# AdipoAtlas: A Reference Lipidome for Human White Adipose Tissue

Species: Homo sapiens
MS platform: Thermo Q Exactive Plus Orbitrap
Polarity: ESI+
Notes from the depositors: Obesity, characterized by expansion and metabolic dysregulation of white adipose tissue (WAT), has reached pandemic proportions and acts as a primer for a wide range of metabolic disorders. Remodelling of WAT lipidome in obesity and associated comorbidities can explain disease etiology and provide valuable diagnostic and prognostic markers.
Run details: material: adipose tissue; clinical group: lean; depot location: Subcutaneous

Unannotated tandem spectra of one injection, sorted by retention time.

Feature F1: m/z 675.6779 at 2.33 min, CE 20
'59.050','280'
'65.060','51'
'71.097','47'
'117.092','235'
'119.086','199'
'192.099','50'
'206.918','48'
'250.814','54'
'267.122','642'
'268.126','401'
'323.185','923'
'324.189','796'
'380.253','98'
'394.860','50'
'415.177','279'
'416.179','384'
'433.186','691'
'434.189','756'
'471.239','288'
'472.241','599'
'489.247','381'
'490.252','622'
'492.940','58'
'527.299','245'
'528.306','999'
'529.301','59'
'546.317','287'
'584.374','102'

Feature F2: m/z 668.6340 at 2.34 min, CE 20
'59.050','999'
'89.061','493'
'104.040','334'
'117.091','402'
'133.086','379'
'141.876','349'
'156.070','354'
'199.133','765'
'217.871','317'
'375.021','368'
'412.309','677'

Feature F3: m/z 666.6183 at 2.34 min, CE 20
'57.034','99'
'59.050','999'
'60.053','63'
'71.987','58'
'73.018','63'
'87.045','107'
'89.060','82'
'115.076','110'
'117.091','678'
'175.133','315'
'176.137','116'
'177.113','75'
'229.953','68'
'233.174','156'
'255.137','62'
'283.262','133'
'406.177','67'
'534.118','67'
'575.664','76'
'632.144','62'

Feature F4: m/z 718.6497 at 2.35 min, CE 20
'50.054','323'
'59.050','403'
'89.061','933'
'117.092','433'
'126.058','354'
'133.086','999'
'177.112','695'
'184.074','842'
'442.773','388'
'577.014','401'

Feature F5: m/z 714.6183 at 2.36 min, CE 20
'59.050','253'
'71.101','999'
'71.105','820'
'89.060','161'
'117.091','232'
'121.921','104'
'133.085','143'
'137.862','94'
'201.226','120'
'283.263','895'
'393.185','115'
'477.001','137'
'523.388','118'

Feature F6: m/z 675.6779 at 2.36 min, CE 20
'56.053','34'
'59.050','151'
'89.060','43'
'115.076','55'
'117.092','150'
'119.086','125'
'175.133','94'
'206.060','37'
'267.123','693'
'268.126','374'
'323.185','968'
'324.189','746'
'346.790','49'
'378.901','40'
'379.249','64'
'380.251','88'
'415.176','277'
'416.179','535'
'433.186','591'
'434.189','865'
'471.238','296'
'472.241','720'
'489.247','351'
'490.252','684'
'527.301','226'
'528.304','999'
'545.312','70'
'546.315','172'
'567.892','53'
'584.363','115'
'640.430','84'

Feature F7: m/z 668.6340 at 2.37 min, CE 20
'59.050','820'
'69.887','415'
'76.107','353'
'89.061','590'
'117.091','769'
'133.086','574'
'199.133','909'
'222.132','433'
'283.262','423'
'365.219','365'
'412.313','999'
'431.354','410'

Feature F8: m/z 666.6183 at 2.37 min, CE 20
'50.980','57'
'57.035','88'
'59.050','999'
'106.988','51'
'115.076','141'
'117.091','679'
'118.095','130'
'175.133','373'
'176.137','64'
'205.984','67'
'233.175','180'
'583.443','57'

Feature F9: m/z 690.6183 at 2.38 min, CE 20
'59.050','999'
'87.044','333'
'89.060','355'
'115.076','532'
'117.091','743'
'133.086','320'
'136.037','241'
'137.107','244'
'171.138','486'
'175.133','428'
'317.786','250'
'378.266','681'
'378.971','267'
'457.776','314'

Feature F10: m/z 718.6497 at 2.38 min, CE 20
'59.050','370'
'89.060','826'
'93.998','424'
'133.086','999'
'177.112','520'
'184.074','546'
'537.828','398'

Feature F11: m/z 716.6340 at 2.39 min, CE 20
'59.050','277'
'60.056','66'
'73.016','36'
'73.029','49'
'75.935','32'
'78.090','41'
'79.092','34'
'87.045','67'
'89.060','818'
'99.081','44'
'101.060','226'
'103.076','41'
'115.075','65'
'117.091','222'
'131.070','61'
'133.086','999'
'161.118','51'
'175.097','53'
'175.133','80'
'177.112','552'
'221.138','114'
'233.174','49'
'283.175','51'
'309.133','99'
'365.196','84'
'385.814','93'
'430.005','41'
'475.196','57'
'503.308','298'
'605.198','40'

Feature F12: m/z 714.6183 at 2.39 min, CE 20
'59.050','216'
'89.060','186'
'101.061','156'
'117.092','147'
'133.086','203'
'194.104','100'
'283.264','999'
'368.981','121'
'413.305','185'

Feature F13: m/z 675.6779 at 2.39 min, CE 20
'59.050','346'
'71.100','368'
'71.105','633'
'89.060','68'
'99.992','60'
'117.092','315'
'119.086','138'
'175.133','78'
'257.315','56'
'259.838','59'
'267.123','737'
'268.127','329'
'304.826','52'
'323.185','999'
'324.189','790'
'380.251','90'
'415.175','302'
'416.179','450'
'433.186','681'
'434.190','906'
'471.240','347'
'472.242','639'
'489.248','307'
'490.253','593'
'527.300','219'
'528.305','962'
'546.314','224'
'584.367','127'
'640.432','97'

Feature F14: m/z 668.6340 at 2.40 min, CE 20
'59.050','999'
'115.075','499'
'117.091','421'
'133.086','730'
'175.133','535'
'199.133','528'
'227.740','654'
'412.310','849'
'542.093','349'

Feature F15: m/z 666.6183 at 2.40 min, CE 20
'57.035','66'
'59.050','999'
'89.061','60'
'115.076','66'
'117.091','641'
'175.133','398'
'176.136','66'
'233.175','157'
'270.123','53'
'368.288','57'
'416.081','53'
'418.223','61'
'461.503','51'
'653.690','56'

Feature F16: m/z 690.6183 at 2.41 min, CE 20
'59.050','822'
'73.029','332'
'87.045','444'
'117.091','999'
'133.086','486'
'171.138','636'
'175.133','539'
'177.112','330'
'184.072','339'
'197.877','277'
'378.266','759'
'502.577','323'
'511.011','275'
'526.407','346'

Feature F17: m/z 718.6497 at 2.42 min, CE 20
'59.050','650'
'84.061','400'
'89.060','999'
'133.086','933'
'177.112','738'
'308.167','369'
'340.928','422'
'387.807','370'
'393.251','400'
'594.860','397'
'716.668','403'

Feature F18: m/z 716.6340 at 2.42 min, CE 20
'57.035','30'
'59.050','245'
'60.056','36'
'73.029','38'
'87.045','96'
'89.060','698'
'101.060','251'
'115.076','67'
'117.092','160'
'131.071','62'
'133.086','999'
'146.094','35'
'175.096','45'
'175.133','97'
'177.112','420'
'221.139','91'
'233.176','79'
'237.017','33'
'239.150','39'
'283.175','36'
'309.134','58'
'365.196','60'
'385.814','104'
'422.417','37'
'457.185','43'
'475.194','33'
'503.305','243'

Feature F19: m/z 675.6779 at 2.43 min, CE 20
'52.057','100'
'59.050','580'
'87.948','96'
'105.030','108'
'115.075','109'
'117.091','439'
'133.086','123'
'210.256','117'
'227.749','173'
'233.174','129'
'267.122','476'
'268.127','377'
'323.186','964'
'324.190','728'
'415.175','278'
'416.179','326'
'433.184','535'
'434.191','999'
'471.238','289'
'472.241','714'
'489.249','347'
'490.252','610'
'527.301','172'
'528.303','934'

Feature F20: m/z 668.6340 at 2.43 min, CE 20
'59.050','158'
'71.099','261'
'71.104','999'
'117.091','113'
'133.086','75'
'150.913','77'
'175.133','94'
'182.887','75'
'199.133','203'
'230.087','69'
'261.741','84'
'412.311','234'
'650.538','107'
'663.055','78'

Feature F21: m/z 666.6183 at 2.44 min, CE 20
'57.035','70'
'59.050','999'
'60.054','57'
'81.071','44'
'87.045','69'
'89.060','55'
'100.878','45'
'101.096','51'
'115.076','106'
'117.091','546'
'118.095','85'
'133.086','52'
'175.133','300'
'176.138','55'
'233.175','97'
'283.264','76'
'291.216','55'
'330.056','45'
'442.189','58'
'572.674','48'

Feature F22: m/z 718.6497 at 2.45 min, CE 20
'59.050','776'
'64.946','473'
'89.060','999'
'184.073','533'
'357.161','463'
'430.691','413'
'632.445','562'
'665.318','479'

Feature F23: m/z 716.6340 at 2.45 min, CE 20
'57.035','71'
'59.050','424'
'73.029','48'
'87.045','168'
'89.060','905'
'101.060','317'
'101.097','51'
'102.068','65'
'103.076','46'
'115.076','57'
'117.092','300'
'133.086','999'
'158.171','46'
'175.098','77'
'175.133','103'
'177.112','531'
'208.965','46'
'221.139','112'
'233.175','87'
'238.177','48'
'309.133','98'
'385.814','100'
'475.196','98'
'503.306','271'

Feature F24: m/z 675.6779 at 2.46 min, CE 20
'59.050','999'
'63.095','218'
'117.092','749'
'175.133','341'
'177.112','256'
'227.744','315'
'267.123','478'
'268.128','258'
'323.187','737'
'324.189','482'
'415.174','395'
'416.177','340'
'433.184','367'
'434.190','720'
'439.065','207'
'472.245','258'
'490.253','516'
'528.306','888'
'546.318','213'

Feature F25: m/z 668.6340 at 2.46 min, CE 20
'59.050','999'
'199.133','716'
'215.127','435'
'227.736','629'
'384.326','509'
'412.310','597'
'650.542','563'

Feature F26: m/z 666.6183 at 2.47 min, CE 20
'57.034','89'
'59.050','999'
'71.103','996'
'89.061','61'
'95.978','63'
'103.040','67'
'115.076','155'
'117.091','762'
'133.086','94'
'175.133','312'
'176.136','91'
'182.879','55'
'233.175','198'
'234.177','76'
'283.263','127'
'407.298','61'
'474.490','57'

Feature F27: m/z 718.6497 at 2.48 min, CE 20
'59.050','837'
'70.999','606'
'73.029','933'
'89.060','817'
'133.086','871'
'140.089','716'
'184.073','999'
'260.966','701'
'309.128','735'

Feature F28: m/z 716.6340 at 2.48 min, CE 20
'50.986','59'
'57.035','102'
'59.050','562'
'87.044','83'
'89.060','865'
'101.060','579'
'101.096','63'
'115.076','123'
'117.091','449'
'131.071','82'
'133.086','999'
'146.094','123'
'175.097','90'
'175.133','262'
'177.112','529'
'221.139','125'
'233.175','110'
'309.133','125'
'365.196','82'
'385.814','100'
'457.183','85'
'475.195','109'
'503.307','157'
'527.298','72'

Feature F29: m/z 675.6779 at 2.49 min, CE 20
'59.050','999'
'117.092','602'
'118.095','140'
'151.857','169'
'175.133','274'
'231.791','130'
'233.174','240'
'323.184','213'
'356.132','154'
'434.191','276'
'472.245','197'
'659.712','189'

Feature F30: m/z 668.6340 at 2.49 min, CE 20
'59.050','820'
'60.986','254'
'89.060','463'
'99.082','364'
'117.091','522'
'133.087','331'
'163.001','293'
'199.133','999'
'203.053','304'
'215.128','470'
'315.819','266'
'412.309','665'
'458.190','370'
'636.981','324'

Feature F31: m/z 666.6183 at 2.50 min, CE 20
'57.035','122'
'59.050','999'
'60.053','91'
'87.045','98'
'101.097','99'
'115.076','220'
'117.091','824'
'118.095','86'
'124.080','77'
'133.086','114'
'154.952','79'
'175.133','403'
'177.112','102'
'233.176','195'
'283.263','181'
'434.506','66'
'466.284','76'
'518.532','65'

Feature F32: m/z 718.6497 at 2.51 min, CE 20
'89.061','669'
'101.060','581'
'133.086','978'
'184.074','999'

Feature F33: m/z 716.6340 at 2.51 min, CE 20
'57.034','107'
'59.050','798'
'71.086','78'
'73.029','117'
'85.102','93'
'87.045','189'
'89.060','714'
'101.060','734'
'117.091','514'
'133.086','999'
'175.134','212'
'177.113','335'
'221.139','81'
'233.176','164'
'309.135','232'
'316.784','72'
'365.194','173'
'385.814','195'
'471.236','102'
'475.197','165'
'503.307','151'

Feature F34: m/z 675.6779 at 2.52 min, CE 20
'57.035','231'
'59.050','963'
'67.001','175'
'89.061','253'
'117.091','999'
'175.134','284'
'185.828','176'
'511.508','206'

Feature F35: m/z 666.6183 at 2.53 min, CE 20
'57.034','136'
'59.050','999'
'73.066','66'
'87.045','60'
'99.081','81'
'101.096','60'
'111.045','55'
'115.076','96'
'117.091','710'
'133.087','128'
'175.133','377'
'176.136','69'
'177.113','97'
'184.075','89'
'191.073','74'
'233.175','237'
'283.263','149'
'313.101','58'
'349.857','63'
'362.763','60'
'368.397','60'
'554.321','69'
'622.666','63'

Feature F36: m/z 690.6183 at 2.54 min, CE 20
'59.050','309'
'71.101','999'
'71.105','360'
'89.061','143'
'97.060','76'
'117.092','238'
'133.086','127'
'171.139','86'
'173.799','76'
'175.134','146'
'233.175','117'
'381.454','77'

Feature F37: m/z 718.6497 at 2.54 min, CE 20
'74.887','633'
'89.061','883'
'117.091','771'
'133.086','999'
'159.031','625'
'563.340','723'

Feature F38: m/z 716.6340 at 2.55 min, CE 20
'57.034','192'
'59.050','951'
'71.087','168'
'71.990','96'
'73.030','198'
'87.045','295'
'89.060','999'
'101.060','940'
'103.076','113'
'115.075','125'
'117.091','856'
'133.086','972'
'175.133','301'
'177.113','394'
'208.870','105'
'233.176','184'
'309.134','366'
'325.004','119'
'353.107','108'
'365.196','236'
'385.813','195'
'407.304','119'
'419.333','118'
'457.187','199'
'475.198','307'
'569.321','158'
'577.396','118'
'681.214','137'

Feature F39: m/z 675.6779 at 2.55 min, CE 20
'56.969','153'
'59.050','999'
'108.013','148'
'115.075','205'
'117.091','817'
'122.115','170'
'124.081','188'
'175.133','430'
'233.176','247'
'279.692','150'
'285.044','174'
'551.786','192'
'567.649','181'

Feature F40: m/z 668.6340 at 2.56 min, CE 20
'59.050','868'
'59.930','414'
'89.060','665'
'108.084','359'
'108.119','431'
'117.091','999'
'133.086','946'
'175.133','780'
'199.133','834'
'215.128','681'
'219.228','566'
'257.748','547'
'412.310','598'
'659.824','582'
